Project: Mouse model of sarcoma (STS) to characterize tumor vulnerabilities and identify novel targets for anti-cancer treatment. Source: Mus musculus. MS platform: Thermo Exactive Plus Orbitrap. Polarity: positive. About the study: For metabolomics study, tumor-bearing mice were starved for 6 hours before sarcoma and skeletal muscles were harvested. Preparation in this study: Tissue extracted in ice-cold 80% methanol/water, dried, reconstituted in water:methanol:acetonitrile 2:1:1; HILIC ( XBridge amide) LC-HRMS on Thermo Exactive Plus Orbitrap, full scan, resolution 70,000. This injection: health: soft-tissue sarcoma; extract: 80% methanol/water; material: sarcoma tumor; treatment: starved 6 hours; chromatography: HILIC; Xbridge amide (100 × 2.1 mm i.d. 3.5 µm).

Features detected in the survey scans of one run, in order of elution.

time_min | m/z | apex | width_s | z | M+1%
8.76 | 165.114 | 2.2e4 | 21 | - | -
8.76 | 111.069 | 2.1e4 | 12 | - | -
8.79 | 116.986 | 2.9e5 | 21 | - | -
8.79 | 146.060 | 2.5e5 | 51 | 1 | 10
8.79 | 178.059 | 2.4e5 | 20 | 1 | 7
8.79 | 136.062 | 1.9e5 | 14 | - | -
8.79 | 243.176 | 1.9e5 | 13 | 2 | 20
8.79 | 170.072 | 1.0e5 | 53 | 1 | 12
8.79 | 100.076 | 6.9e4 | 25 | - | -
8.79 | 160.046 | 6.7e4 | 21 | - | -
8.79 | 104.992 | 6.6e4 | 25 | - | -
8.79 | 128.954 | 5.9e4 | 12 | - | -
8.79 | 86.060 | 5.5e4 | 25 | - | -
8.79 | 112.051 | 4.9e4 | 22 | - | -
8.79 | 156.072 | 4.8e4 | 14 | - | -
8.79 | 119.019 | 4.4e4 | 20 | - | -
8.79 | 123.040 | 4.1e4 | 24 | - | -
8.79 | 74.071 | 3.2e4 | 24 | - | -
8.79 | 175.119 | 3.1e4 | 12 | - | -
8.79 | 392.288 | 2.9e4 | 26 | - | -
8.79 | 111.067 | 2.7e4 | 10 | - | -
8.79 | 648.370 | 2.6e4 | 6 | - | -
8.79 | 118.091 | 2.6e4 | 15 | - | -
8.79 | 200.023 | 2.5e4 | 24 | - | -
8.79 | 180.979 | 2.5e4 | 22 | - | -
8.79 | 88.022 | 2.2e4 | 25 | - | -
8.81 | 106.086 | 4.3e5 | 9 | - | -
8.81 | 72.081 | 1.5e5 | 14 | - | -
8.81 | 246.156 | 1.5e5 | 6 | - | -
8.81 | 101.071 | 1.3e5 | 25 | - | -
8.81 | 132.073 | 7.2e4 | 12 | - | -
8.81 | 167.049 | 5.5e4 | 24 | - | -
8.81 | 155.975 | 4.2e4 | 20 | - | -
8.81 | 166.052 | 3.9e4 | 24 | - | -
8.81 | 82.065 | 3.7e4 | 44 | - | -
8.81 | 278.695 | 3.5e4 | 12 | - | -
8.81 | 146.093 | 3.2e4 | 13 | - | -
8.81 | 89.107 | 3.2e4 | 12 | - | -
8.81 | 89.079 | 2.9e4 | 25 | - | -
8.81 | 124.059 | 2.6e4 | 27 | - | -
